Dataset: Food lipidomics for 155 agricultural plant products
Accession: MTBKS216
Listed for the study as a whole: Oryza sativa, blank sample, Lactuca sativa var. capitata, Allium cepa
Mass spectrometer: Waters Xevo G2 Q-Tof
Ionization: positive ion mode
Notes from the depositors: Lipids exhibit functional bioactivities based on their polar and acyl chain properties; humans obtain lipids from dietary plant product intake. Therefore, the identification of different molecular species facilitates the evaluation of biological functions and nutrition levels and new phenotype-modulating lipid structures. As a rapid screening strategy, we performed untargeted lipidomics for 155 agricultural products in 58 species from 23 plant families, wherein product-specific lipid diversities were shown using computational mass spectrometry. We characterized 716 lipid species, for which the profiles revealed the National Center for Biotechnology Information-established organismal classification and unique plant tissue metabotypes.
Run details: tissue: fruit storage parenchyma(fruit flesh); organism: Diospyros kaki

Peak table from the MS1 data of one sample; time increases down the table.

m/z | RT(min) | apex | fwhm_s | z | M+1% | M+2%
706.629 | 9.00 | 2.5e2 | 3 | - | - | -
707.634 | 9.01 | 6.1e2 | 2 | - | - | -
838.795 | 9.01 | 6.0e2 | 4 | - | - | -
139.122 | 9.01 | 4.8e2 | 4 | - | - | -
783.505 | 9.01 | 4.0e2 | 8 | - | - | -
781.483 | 9.01 | 3.6e2 | 5 | - | - | -
137.109 | 9.01 | 2.8e2 | 7 | - | - | -
171.153 | 9.03 | 3.4e2 | 5 | - | - | -
762.672 | 9.03 | 3.2e2 | 4 | 1 | 48 | -
149.020 | 9.04 | 6.6e2 | 3 | - | - | -
111.092 | 9.04 | 5.8e2 | 5 | - | - | -
706.653 | 9.04 | 5.2e2 | 4 | - | - | -
1368.265 | 9.06 | 4.7e2 | 3 | 1 | 34 | -
796.736 | 9.06 | 2.4e2 | 4 | - | - | -
713.563 | 9.07 | 4.6e2 | 2 | - | - | -
865.786 | 9.07 | 4.2e2 | 4 | - | - | -
219.170 | 9.07 | 3.9e2 | 6 | - | - | -
1034.825 | 9.07 | 2.8e2 | 4 | - | - | -
906.823 | 9.07 | 4.8e2 | 2 | - | - | -
706.642 | 9.07 | 4.5e2 | 8 | - | - | -
902.798 | 9.07 | 3.6e2 | 3 | - | - | -
692.542 | 9.08 | 3.3e2 | 4 | - | - | -
839.792 | 9.08 | 2.8e2 | 3 | - | - | -
781.508 | 9.08 | 2.6e2 | 4 | - | - | -
851.776 | 9.08 | 2.3e2 | 3 | - | - | -
142.123 | 9.08 | 3.9e2 | 3 | - | - | -
167.030 | 9.08 | 3.3e2 | 11 | - | - | -
279.158 | 9.08 | 2.9e2 | 4 | - | - | -
1020.805 | 9.09 | 4.7e2 | 7 | - | - | -
167.035 | 9.10 | 5.2e2 | 9 | - | - | -
1029.839 | 9.10 | 3.1e2 | 4 | - | - | -
891.811 | 9.10 | 2.9e2 | 6 | - | - | -
409.383 | 9.10 | 7.7e2 | 6 | - | - | -
171.149 | 9.10 | 5.4e2 | 14 | - | - | -
301.214 | 9.10 | 5.1e2 | 2 | - | - | -
1020.828 | 9.10 | 3.7e2 | 10 | - | - | -
1004.807 | 9.10 | 3.2e2 | 2 | - | - | -
807.656 | 9.10 | 2.6e2 | 2 | - | - | -
720.680 | 9.11 | 2.8e2 | 2 | - | - | -
226.178 | 9.11 | 2.4e2 | 1 | - | - | -
761.618 | 9.11 | 7.4e2 | 3 | - | - | -
1046.838 | 9.11 | 3.6e2 | 7 | - | - | -
890.798 | 9.11 | 3.5e2 | 2 | - | - | -
838.767 | 9.11 | 3.4e2 | 1 | - | - | -
545.508 | 9.11 | 3.2e2 | 2 | - | - | -
720.650 | 9.12 | 2.7e2 | 1 | - | - | -
865.801 | 9.12 | 5.3e2 | 2 | - | - | -
169.139 | 9.12 | 4.0e2 | 3 | - | - | -
806.655 | 9.12 | 3.4e2 | 4 | - | - | -
850.768 | 9.12 | 3.4e2 | 3 | - | - | -
301.221 | 9.12 | 3.4e2 | 2 | - | - | -
155.114 | 9.13 | 3.2e2 | 3 | - | - | -
125.108 | 9.13 | 3.2e2 | 3 | - | - | -
772.604 | 9.13 | 2.5e2 | 3 | - | - | -
851.809 | 9.13 | 2.3e2 | 2 | - | - | -
1050.838 | 9.13 | 3.1e2 | 1 | - | - | -
760.614 | 9.13 | 2.6e2 | 4 | - | - | -
183.145 | 9.14 | 5.5e2 | 2 | - | - | -
929.830 | 9.14 | 2.3e2 | 5 | - | - | -
338.347 | 9.14 | 2.4e2 | 2 | - | - | -
139.119 | 9.15 | 4.2e2 | 2 | - | - | -
852.798 | 9.15 | 3.8e2 | 5 | 1 | 46 | -
787.634 | 9.15 | 3.6e2 | 2 | - | - | -
207.160 | 9.15 | 2.4e2 | 3 | - | - | -
151.124 | 9.16 | 4.2e2 | 1 | - | - | -
807.646 | 9.16 | 3.2e2 | 3 | - | - | -
1020.892 | 9.16 | 2.4e2 | 2 | - | - | -
928.838 | 9.16 | 6.1e2 | 3 | - | - | -
137.108 | 9.16 | 3.7e2 | 1 | - | - | -
789.653 | 9.16 | 4.4e2 | 1 | - | - | -
1020.790 | 9.16 | 2.4e2 | 2 | - | - | -
955.852 | 9.17 | 4.6e2 | 1 | - | - | -
733.650 | 9.17 | 3.4e2 | 1 | - | - | -
151.120 | 9.17 | 3.2e2 | 2 | - | - | -
392.294 | 9.17 | 2.7e2 | 3 | - | - | -
760.625 | 9.17 | 2.7e2 | 3 | - | - | -
427.368 | 9.18 | 5.1e2 | 2 | - | - | -
957.855 | 9.18 | 2.8e2 | 2 | - | - | -
764.639 | 9.18 | 4.8e2 | 2 | - | - | -
928.823 | 9.19 | 4.4e2 | 2 | - | - | -
1048.857 | 9.19 | 5.9e2 | 3 | - | - | -
761.626 | 9.19 | 5.2e2 | 7 | - | - | -
1073.848 | 9.19 | 2.9e2 | 2 | - | - | -
865.784 | 9.19 | 2.6e2 | 3 | - | - | -
156.139 | 9.19 | 2.9e2 | 2 | - | - | -
171.149 | 9.20 | 4.4e2 | 2 | - | - | -
392.281 | 9.20 | 3.5e2 | 2 | - | - | -
450.350 | 9.20 | 2.8e2 | 1 | - | - | -
128.110 | 9.20 | 4.4e2 | 2 | - | - | -
155.118 | 9.20 | 3.4e2 | 3 | - | - | -
129.105 | 9.20 | 3.4e2 | 2 | - | - | -
1021.791 | 9.21 | 7.5e2 | 4 | - | - | -
1021.830 | 9.21 | 6.9e2 | 3 | - | - | -
183.150 | 9.21 | 4.3e2 | 2 | - | - | -
855.784 | 9.21 | 3.4e2 | 2 | - | - | -
1029.839 | 9.21 | 2.5e2 | 2 | - | - | -
209.081 | 9.21 | 2.3e2 | 5 | - | - | -
852.809 | 9.21 | 8.0e2 | 1 | - | - | -
1073.872 | 9.21 | 3.2e2 | 1 | - | - | -
125.107 | 9.22 | 5.1e2 | 3 | - | - | -
824.763 | 9.22 | 3.3e2 | 2 | - | - | -
979.856 | 9.22 | 3.8e2 | 3 | - | - | -
191.074 | 9.22 | 2.5e2 | 2 | - | - | -
790.640 | 9.22 | 4.0e2 | 2 | - | - | -
427.380 | 9.23 | 5.7e2 | 2 | - | - | -
786.615 | 9.23 | 4.0e2 | 1 | - | - | -
156.139 | 9.23 | 2.8e2 | 3 | - | - | -
895.840 | 9.23 | 2.3e2 | 1 | - | - | -
279.159 | 9.23 | 5.5e2 | 4 | - | - | -
1291.395 | 9.23 | 2.6e2 | 2 | - | - | -
764.633 | 9.24 | 6.2e2 | 3 | - | - | -
692.644 | 9.24 | 5.7e2 | 2 | - | - | -
128.105 | 9.24 | 5.7e2 | 2 | - | - | -
392.287 | 9.24 | 6.4e2 | 5 | - | - | -
893.803 | 9.24 | 2.4e2 | 2 | - | - | -
111.088 | 9.25 | 5.1e2 | 1 | - | - | -
1048.842 | 9.25 | 4.9e2 | 3 | - | - | -
251.186 | 9.25 | 2.6e2 | 3 | - | - | -
852.799 | 9.25 | 7.2e2 | 2 | - | - | -
760.616 | 9.25 | 2.6e2 | 3 | - | - | -
1022.821 | 9.25 | 3.7e2 | 5 | - | - | -
852.780 | 9.26 | 7.8e2 | 2 | - | - | -
151.124 | 9.26 | 4.8e2 | 3 | - | - | -
879.802 | 9.26 | 4.7e2 | 3 | - | - | -
427.372 | 9.26 | 4.5e2 | 3 | - | - | -
761.620 | 9.26 | 3.3e2 | 1 | - | - | -
279.162 | 9.27 | 6.6e2 | 3 | - | - | -
1293.386 | 9.27 | 6.0e2 | 1 | - | - | -
692.618 | 9.27 | 3.0e2 | 3 | - | - | -
1021.814 | 9.27 | 5.0e2 | 4 | - | - | -
301.215 | 9.27 | 3.9e2 | 4 | - | - | -
167.033 | 9.27 | 3.4e2 | 1 | - | - | -
128.108 | 9.28 | 6.9e2 | 6 | - | - | -
155.119 | 9.28 | 3.0e2 | 1 | - | - | -
169.133 | 9.28 | 8.0e2 | 8 | - | - | -
129.102 | 9.28 | 3.3e2 | 1 | - | - | -
761.627 | 9.28 | 2.6e2 | 1 | - | - | -
853.801 | 9.29 | 5.5e2 | 2 | - | - | -
338.343 | 9.29 | 3.5e2 | 5 | - | - | -
207.165 | 9.29 | 2.5e2 | 2 | - | - | -
790.647 | 9.29 | 4.3e2 | 1 | - | - | -
129.104 | 9.29 | 5.0e2 | 3 | - | - | -
183.150 | 9.29 | 4.7e2 | 5 | - | - | -
409.381 | 9.29 | 4.2e2 | 4 | - | - | -
111.089 | 9.29 | 3.4e2 | 2 | - | - | -
920.867 | 9.29 | 3.4e2 | 3 | - | - | -
155.110 | 9.29 | 3.1e2 | 1 | - | - | -
807.674 | 9.29 | 2.3e2 | 4 | - | - | -
128.104 | 9.30 | 5.6e2 | 2 | - | - | -
427.378 | 9.30 | 5.1e2 | 3 | - | - | -
142.119 | 9.30 | 3.6e2 | 1 | - | - | -
199.168 | 9.30 | 3.4e2 | 1 | - | - | -
706.659 | 9.30 | 2.9e2 | 3 | - | - | -
852.785 | 9.30 | 5.3e2 | 2 | - | - | -
692.636 | 9.30 | 3.4e2 | 2 | - | - | -
158.157 | 9.31 | 3.6e2 | 1 | - | - | -
715.519 | 9.31 | 2.3e2 | 2 | - | - | -
668.628 | 9.31 | 4.7e2 | 3 | - | - | -
906.854 | 9.31 | 4.4e2 | 2 | - | - | -
710.669 | 9.31 | 3.9e2 | 2 | - | - | -
171.146 | 9.32 | 5.0e2 | 2 | - | - | -
760.619 | 9.32 | 2.3e2 | 3 | - | - | -
398.381 | 9.32 | 4.6e2 | 2 | - | - | -
1048.854 | 9.32 | 4.2e2 | 3 | - | - | -
761.624 | 9.32 | 2.3e2 | 2 | - | - | -
1047.826 | 9.32 | 3.9e2 | 4 | - | - | -
709.639 | 9.32 | 2.3e2 | 1 | - | - | -
824.750 | 9.33 | 8.0e2 | 2 | - | - | -
111.092 | 9.33 | 4.6e2 | 6 | - | - | -
142.125 | 9.33 | 4.0e2 | 1 | - | - | -
850.792 | 9.33 | 2.3e2 | 2 | - | - | -
207.163 | 9.33 | 3.3e2 | 2 | - | - | -
906.831 | 9.33 | 3.2e2 | 2 | - | - | -
165.137 | 9.33 | 2.6e2 | 3 | - | - | -
139.126 | 9.33 | 2.5e2 | 3 | - | - | -
946.878 | 9.34 | 5.1e2 | 2 | - | - | -
880.832 | 9.34 | 2.6e2 | 3 | - | - | -
919.848 | 9.34 | 2.5e2 | 3 | - | - | -
878.781 | 9.35 | 4.3e2 | 2 | - | - | -
279.158 | 9.35 | 3.2e2 | 2 | - | - | -
199.168 | 9.35 | 2.7e2 | 4 | - | - | -
866.806 | 9.35 | 2.3e2 | 2 | 1 | 67 | -
945.836 | 9.35 | 2.4e2 | 3 | - | - | -
714.500 | 9.35 | 2.3e2 | 3 | - | - | -
788.640 | 9.36 | 6.6e2 | 2 | - | - | -
167.035 | 9.36 | 5.1e2 | 2 | - | - | -
128.105 | 9.36 | 2.9e2 | 2 | - | - | -
788.656 | 9.36 | 4.9e2 | 2 | - | - | -
764.644 | 9.36 | 2.3e2 | 2 | - | - | -
114.094 | 9.37 | 3.9e2 | 2 | - | - | -
125.107 | 9.37 | 3.4e2 | 3 | - | - | -
790.662 | 9.37 | 3.2e2 | 2 | - | - | -
932.838 | 9.37 | 2.8e2 | 2 | - | - | -
878.815 | 9.38 | 5.0e2 | 3 | - | - | -
392.288 | 9.38 | 3.8e2 | 2 | - | - | -
788.624 | 9.38 | 2.9e2 | 2 | - | - | -
668.639 | 9.38 | 2.5e2 | 3 | - | - | -
338.337 | 9.38 | 4.2e2 | 1 | - | - | -
1022.835 | 9.38 | 2.3e2 | 2 | - | - | -
879.827 | 9.39 | 3.6e2 | 2 | - | - | -
